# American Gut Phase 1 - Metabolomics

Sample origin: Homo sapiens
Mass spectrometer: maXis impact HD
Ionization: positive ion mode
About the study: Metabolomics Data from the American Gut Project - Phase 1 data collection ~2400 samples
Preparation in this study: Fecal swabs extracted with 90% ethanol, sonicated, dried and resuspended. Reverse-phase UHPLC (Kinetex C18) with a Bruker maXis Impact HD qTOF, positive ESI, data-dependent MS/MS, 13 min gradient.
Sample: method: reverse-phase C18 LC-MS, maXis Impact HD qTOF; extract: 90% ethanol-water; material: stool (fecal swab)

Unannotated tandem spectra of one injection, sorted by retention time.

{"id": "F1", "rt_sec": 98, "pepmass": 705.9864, "msms": [[186.0782,66],[191.9585,63],[227.9711,87],[392.9967,63],[420.9717,68],[538.9927,93],[582.0020,63],[602.0291,123],[603.8999,82],[644.0064,1000],[644.9521,104],[669.6671,63],[685.9758,79],[705.9857,970]]}

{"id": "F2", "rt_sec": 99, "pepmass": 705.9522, "msms": [[86.0956,65],[295.8925,50],[498.9971,48],[502.8476,67],[525.1447,54],[571.0085,62],[582.0222,115],[602.0230,212],[622.0303,60],[636.9717,60],[644.0099,1000],[645.0114,160],[653.1065,54],[659.9742,62]]}

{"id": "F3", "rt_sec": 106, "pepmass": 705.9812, "msms": [[245.9387,141],[350.9456,79],[423.2420,86],[433.9682,86],[465.1552,105],[521.9943,109],[524.8093,99],[527.9780,105],[602.0363,204],[613.6636,135],[643.9464,72],[644.0096,1000],[645.0239,181],[705.9850,977]]}

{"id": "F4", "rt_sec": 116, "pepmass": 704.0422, "msms": [[277.7191,68],[289.9126,62],[331.0002,73],[332.9606,90],[361.9522,107],[390.9081,73],[405.9147,73],[453.9215,68],[597.9517,65],[602.0321,305],[644.0131,1000],[645.0140,226],[657.9624,62],[687.0313,68]]}

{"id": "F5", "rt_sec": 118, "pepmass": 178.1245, "msms": [[84.9601,289],[105.0734,122],[131.0050,133],[150.9888,75],[166.9871,139],[167.0228,173],[178.1214,1000]]}

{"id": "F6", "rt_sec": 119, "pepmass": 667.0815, "msms": [[228.9261,100],[246.9311,62],[274.9423,77],[313.8729,83],[342.9357,65],[455.9798,83],[457.0771,74],[538.9669,91],[539.9926,103],[557.9147,65],[610.3354,77],[622.0255,1000],[622.6578,86],[623.0268,301]]}

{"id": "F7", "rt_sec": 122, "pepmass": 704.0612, "msms": [[84.0818,67],[265.9283,56],[358.8948,56],[373.9722,58],[398.7866,69],[404.9799,58],[437.9437,58],[491.0555,75],[594.8461,78],[601.7177,86],[602.0010,100],[644.0075,1000],[644.9985,61],[657.9453,67]]}

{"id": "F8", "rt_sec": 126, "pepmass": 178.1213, "msms": [[95.0879,39],[116.9710,31],[119.0523,80],[120.0534,38],[125.9702,63],[126.9983,41],[128.9502,57],[132.0022,162],[149.0120,31],[150.0129,48],[153.9552,34],[166.9858,70],[167.0241,34],[178.1220,1000]]}

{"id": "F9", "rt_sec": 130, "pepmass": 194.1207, "msms": [[89.0612,78],[107.0673,71],[133.0853,68],[135.0439,158],[141.9682,75],[142.9738,71],[148.9872,56],[164.9454,71],[169.9589,53],[171.0202,90],[177.9785,127],[181.1292,84],[184.9595,90],[194.1175,1000]]}

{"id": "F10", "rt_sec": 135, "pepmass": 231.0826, "msms": [[100.0793,95],[125.0068,166],[139.0167,95],[145.0132,77],[147.1118,86],[158.9585,55],[168.1360,61],[184.0982,95],[185.0232,239],[194.9788,64],[214.1447,64],[221.0329,61],[231.0849,1000]]}

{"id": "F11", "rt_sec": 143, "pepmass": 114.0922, "msms": [[90.9495,224],[114.0920,1000]]}

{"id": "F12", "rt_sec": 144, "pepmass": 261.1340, "msms": [[99.0433,62],[147.0352,88],[213.0965,69],[243.1677,53],[244.0676,78],[246.0598,69],[250.9663,66],[253.1103,100],[261.1323,1000]]}

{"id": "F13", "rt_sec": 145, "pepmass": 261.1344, "msms": [[86.0963,644],[132.1047,1000],[136.0075,489],[149.0153,556],[170.1141,911],[182.0599,533],[199.0698,622],[220.9697,400],[230.7819,667],[232.0855,511],[236.9905,577],[251.0748,822]]}

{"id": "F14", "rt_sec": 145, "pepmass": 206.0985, "msms": [[118.0646,107],[132.0801,48],[144.0792,153],[146.0603,468],[147.0640,41],[159.0927,47],[170.0603,48],[188.0701,1000],[189.0717,131]]}

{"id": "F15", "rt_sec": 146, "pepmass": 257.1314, "msms": [[86.0596,1000],[99.0277,63],[133.0909,42],[153.1309,52],[157.1097,59],[178.1188,45],[179.9120,51],[197.1151,51],[212.0704,479],[213.0807,115],[213.9855,45],[219.2107,51],[239.1478,119],[257.1327,371]]}

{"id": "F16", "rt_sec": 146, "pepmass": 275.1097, "msms": [[117.0491,77],[125.0231,235],[126.0313,69],[135.0439,86],[146.0584,66],[150.1255,83],[173.0681,57],[185.0217,69],[192.0611,95],[200.1104,63],[208.1836,86],[231.0836,155],[258.8660,63],[275.1070,1000]]}

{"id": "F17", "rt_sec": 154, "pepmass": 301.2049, "msms": [[89.0594,315],[133.0856,239],[177.1116,155],[283.1756,1000],[284.1785,111]]}

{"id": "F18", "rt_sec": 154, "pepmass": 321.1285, "msms": [[261.1285,46],[319.1347,1000],[321.1300,196]]}

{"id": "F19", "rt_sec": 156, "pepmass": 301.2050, "msms": [[89.0578,351],[90.0622,50],[133.0863,238],[177.1122,299],[283.1409,81],[283.1745,1000],[284.1798,92]]}

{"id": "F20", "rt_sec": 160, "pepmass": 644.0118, "msms": [[251.0657,88],[290.9316,73],[334.9351,82],[385.9955,103],[401.0446,91],[579.1152,94],[596.0497,94],[596.8367,82],[602.0305,230],[603.0724,121],[626.3274,91],[641.0024,211],[641.5204,127],[644.0105,1000]]}

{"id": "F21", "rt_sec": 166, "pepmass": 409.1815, "msms": [[84.0793,31],[85.0818,25],[149.0092,29],[300.9157,27],[305.1553,24],[324.1320,45],[339.0757,24],[363.1667,39],[368.3412,27],[406.2424,27],[407.1337,28],[407.1870,303],[407.2423,123],[409.1845,1000]]}

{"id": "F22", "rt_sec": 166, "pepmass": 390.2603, "msms": [[89.0592,480],[133.0857,406],[177.1126,197],[221.1365,46],[283.1728,40],[327.2016,40],[371.2272,1000],[372.2301,238],[373.2325,55],[388.2534,182]]}

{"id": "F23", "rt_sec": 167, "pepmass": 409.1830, "msms": [[349.1877,85],[407.1879,1000],[409.1871,261]]}

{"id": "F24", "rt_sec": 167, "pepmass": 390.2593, "msms": [[89.0590,398],[133.0858,406],[134.0889,47],[177.1119,193],[221.1378,50],[327.2018,47],[371.2278,1000],[372.2310,239],[388.2536,175]]}

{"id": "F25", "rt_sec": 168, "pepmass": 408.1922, "msms": [[84.0787,102],[189.0686,39],[246.8078,46],[247.9313,43],[314.9797,42],[324.1324,54],[339.2156,82],[349.1824,522],[350.1868,189],[350.2444,56],[363.1693,46],[365.0675,39],[406.2389,302],[408.1919,1000]]}

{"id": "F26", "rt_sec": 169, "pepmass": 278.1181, "msms": [[89.0618,46],[167.0703,242],[183.0663,181],[184.0759,1000],[185.0788,208],[198.9606,44],[233.0704,42],[239.0535,47],[278.1171,354]]}

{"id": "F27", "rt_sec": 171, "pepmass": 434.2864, "msms": [[89.0592,358],[133.0856,335],[177.1110,165],[221.1376,68],[371.2260,44],[415.2538,1000],[416.2575,220],[417.2572,47],[432.2807,312]]}

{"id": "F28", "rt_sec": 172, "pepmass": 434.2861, "msms": [[89.0592,396],[133.0856,426],[177.1121,187],[221.1386,74],[265.1646,42],[415.2545,1000],[416.2559,212],[417.2600,44],[432.2805,323]]}

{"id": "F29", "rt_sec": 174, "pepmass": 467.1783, "msms": [[233.9176,58],[234.0783,46],[290.0160,53],[293.0187,40],[316.0220,74],[330.0571,46],[345.0038,56],[363.0055,43],[407.1942,276],[438.2439,58],[451.0901,46],[465.1271,85],[465.1952,1000],[467.1802,147]]}

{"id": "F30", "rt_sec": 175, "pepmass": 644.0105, "msms": [[159.1448,74],[166.9102,87],[356.8152,84],[444.1411,89],[455.9854,87],[533.0926,76],[551.1674,121],[568.3526,79],[602.0161,171],[608.0589,84],[622.0320,71],[640.9916,245],[641.5023,179],[644.0034,1000]]}

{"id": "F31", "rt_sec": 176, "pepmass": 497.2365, "msms": [[164.9370,20],[204.9775,25],[233.0648,20],[241.2525,19],[255.0606,22],[375.9854,23],[407.1834,23],[409.0003,25],[425.1562,18],[454.1559,21],[477.0707,21],[495.1465,23],[495.2415,225],[497.2380,1000]]}

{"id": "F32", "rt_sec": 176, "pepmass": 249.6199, "msms": [[126.0454,124],[141.0387,166],[145.0189,192],[148.0564,128],[149.0290,173],[161.0679,234],[163.0290,124],[189.0417,328],[205.0907,566],[207.0566,434],[208.0562,117],[227.1071,1000],[233.0660,547],[235.9546,136]]}

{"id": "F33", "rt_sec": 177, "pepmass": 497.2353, "msms": [[437.2414,114],[495.2412,1000],[497.2340,723]]}

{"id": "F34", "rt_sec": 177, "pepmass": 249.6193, "msms": [[119.0030,108],[134.9764,124],[139.0531,108],[145.0206,197],[161.0646,270],[163.0302,127],[181.0389,146],[183.0772,175],[189.0436,489],[205.0885,155],[207.0521,248],[227.1041,1000],[228.1086,235],[233.0695,375]]}

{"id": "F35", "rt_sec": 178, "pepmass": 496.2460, "msms": [[135.1154,31],[155.1184,25],[167.0837,25],[177.1160,27],[246.0031,22],[260.1667,25],[273.1368,37],[274.8179,28],[288.9607,21],[319.1362,32],[415.1552,20],[437.2352,441],[438.2265,36],[496.2460,1000]]}

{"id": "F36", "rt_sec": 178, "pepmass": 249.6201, "msms": [[89.0581,562],[130.0423,312],[145.0156,344],[159.0623,391],[161.0603,500],[163.0773,344],[174.8966,359],[183.0814,406],[189.0352,406],[205.0134,469],[205.0951,703],[215.0276,562],[227.1038,1000],[238.9483,547]]}

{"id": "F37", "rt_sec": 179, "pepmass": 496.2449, "msms": [[152.8901,39],[265.0245,42],[347.1146,46],[364.1399,41],[381.0237,39],[390.6860,49],[399.0781,41],[430.8911,39],[437.2395,559],[438.2361,189],[439.2390,50],[451.1127,46],[493.3270,56],[496.2448,1000]]}

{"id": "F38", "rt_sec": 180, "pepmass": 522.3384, "msms": [[89.0593,288],[133.0856,345],[177.1123,182],[221.1380,57],[265.1637,44],[503.3065,912],[504.3100,245],[505.3124,52],[520.3325,1000],[522.3368,55]]}

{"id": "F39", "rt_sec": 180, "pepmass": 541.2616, "msms": [[91.0577,21],[133.0873,23],[177.1083,18],[240.1525,23],[271.1928,28],[324.1215,21],[366.9995,19],[399.1435,21],[438.8494,19],[499.6008,19],[508.9740,25],[539.2612,240],[539.4366,23],[541.2626,1000]]}

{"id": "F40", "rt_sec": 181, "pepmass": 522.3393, "msms": [[89.0595,423],[133.0855,473],[177.1118,213],[221.1381,50],[503.3063,1000],[504.3096,234],[505.3144,41],[520.3327,971],[522.3372,54]]}

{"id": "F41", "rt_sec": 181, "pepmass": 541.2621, "msms": [[481.2596,112],[482.2790,52],[539.2660,982],[541.2639,1000]]}

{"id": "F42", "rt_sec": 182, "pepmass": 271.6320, "msms": [[83.0892,194],[145.0188,249],[163.0230,160],[182.0581,181],[183.0753,346],[189.0427,274],[193.0337,160],[195.0766,215],[205.0925,418],[207.0516,671],[227.1038,464],[233.0691,333],[249.1163,1000],[251.0763,367]]}

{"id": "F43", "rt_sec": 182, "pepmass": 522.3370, "msms": [[89.0591,404],[133.0852,335],[177.1119,225],[221.1371,59],[503.3064,1000],[504.3091,214],[520.3324,774]]}

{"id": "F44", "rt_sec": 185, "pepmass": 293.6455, "msms": [[145.0155,311],[163.0258,446],[183.0779,399],[196.0894,207],[205.0923,243],[207.0523,1000],[218.0980,215],[231.0522,239],[233.0688,853],[241.1470,183],[251.0849,542],[271.1360,538],[277.0976,379],[278.1601,219]]}

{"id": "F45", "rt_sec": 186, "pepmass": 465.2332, "msms": [[115.0164,94],[128.0555,167],[129.0473,71],[130.0479,65],[132.0786,180],[136.1168,67],[147.0919,144],[147.1140,63],[174.0600,359],[218.0927,73],[304.1107,177],[350.1181,804],[351.1176,69],[465.2321,1000]]}

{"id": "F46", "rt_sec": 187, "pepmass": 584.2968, "msms": [[225.1435,41],[242.9258,57],[269.9728,50],[278.1086,37],[293.0460,51],[381.1244,48],[385.1471,42],[453.1516,54],[479.2437,40],[521.1565,41],[522.6696,42],[525.2898,581],[526.2896,104],[584.2970,1000]]}

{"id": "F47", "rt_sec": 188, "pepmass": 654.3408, "msms": [[215.0264,97],[280.0551,104],[296.1613,59],[355.0880,64],[481.9807,75],[536.6257,79],[551.1654,77],[560.9788,68],[578.9811,82],[602.2575,66],[624.3510,66],[634.2933,75],[652.4360,62],[654.3325,1000]]}

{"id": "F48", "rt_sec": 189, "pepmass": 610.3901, "msms": [[89.0593,251],[133.0852,237],[177.1124,106],[591.3586,479],[592.3608,125],[608.3840,1000],[610.3880,74]]}

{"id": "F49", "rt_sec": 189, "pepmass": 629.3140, "msms": [[194.9111,33],[207.0692,32],[265.1653,29],[276.0566,26],[291.1557,34],[315.1513,59],[315.6619,34],[328.0949,26],[336.0736,31],[343.1009,28],[373.1350,25],[622.0424,33],[627.3165,275],[629.3126,1000]]}

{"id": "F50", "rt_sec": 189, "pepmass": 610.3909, "msms": [[89.0589,387],[133.0849,313],[177.1128,138],[221.1381,45],[591.3590,450],[592.3628,159],[608.3851,1000],[610.3904,70]]}

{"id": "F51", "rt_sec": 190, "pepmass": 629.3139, "msms": [[315.1498,55],[498.1964,39],[510.5703,38],[512.4835,40],[569.3074,106],[583.9933,45],[627.3199,935],[629.3136,1000]]}

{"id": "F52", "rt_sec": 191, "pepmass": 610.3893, "msms": [[89.0591,231],[131.0712,42],[133.0854,285],[177.1106,111],[591.3608,286],[592.3603,97],[608.3848,1000],[610.3856,60]]}

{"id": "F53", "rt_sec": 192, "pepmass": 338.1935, "msms": [[89.0561,1000],[133.0842,847],[144.0760,438],[145.0176,239],[174.0713,324],[188.1019,636],[207.0575,511],[221.1322,244],[227.1054,375],[233.0755,347],[277.0904,426],[293.1490,324],[315.1594,347],[328.3228,278]]}

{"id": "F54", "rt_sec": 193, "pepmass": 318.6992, "msms": [[80.0539,116],[87.0452,52],[89.0590,1000],[102.0669,165],[124.0807,241],[133.0853,703],[134.0874,86],[146.0978,49],[155.1016,186],[164.1032,71],[175.0990,53],[177.1120,285],[199.1227,69],[221.1350,45]]}

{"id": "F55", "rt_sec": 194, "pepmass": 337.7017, "msms": [[89.0588,1000],[95.0866,204],[133.0885,790],[155.0968,210],[161.0419,248],[166.0900,420],[172.1393,210],[177.1115,300],[188.1024,631],[197.1102,223],[220.0113,261],[226.0753,210],[271.1312,300],[277.0979,459]]}

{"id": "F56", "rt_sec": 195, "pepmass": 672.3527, "msms": [[162.9970,54],[346.0916,66],[347.1258,56],[351.9608,53],[360.7938,75],[387.0893,53],[391.0961,62],[396.9821,64],[441.9117,60],[613.3450,289],[614.3366,79],[615.3499,70],[649.7787,58],[672.3493,1000]]}

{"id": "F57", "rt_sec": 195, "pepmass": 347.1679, "msms": [[125.0839,82],[129.0734,72],[157.0718,69],[167.0956,95],[167.9979,99],[189.0770,105],[189.1145,76],[210.9205,69],[256.0925,72],[258.1152,128],[280.9270,69],[288.1492,99],[304.2073,79],[347.1697,1000]]}

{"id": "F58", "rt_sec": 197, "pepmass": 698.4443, "msms": [[89.0593,237],[133.0856,292],[177.1118,135],[679.4099,314],[680.4210,94],[696.4378,1000],[698.4517,119]]}

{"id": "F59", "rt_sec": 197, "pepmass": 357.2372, "msms": [[89.0592,535],[133.0854,619],[144.0766,527],[166.0898,250],[177.1131,1000],[188.1031,458],[197.0557,169],[199.1247,338],[239.1359,177],[277.0822,204],[337.1709,142],[340.2141,227],[340.7208,215],[351.2025,719]]}

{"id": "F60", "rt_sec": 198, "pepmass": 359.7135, "msms": [[89.0606,1000],[133.0844,838],[144.0759,562],[166.0908,462],[177.1129,642],[188.1021,503],[210.1176,458],[218.1003,171],[221.1352,119],[232.1271,184],[327.2030,117],[340.7114,117],[351.1993,825],[351.7061,586]]}
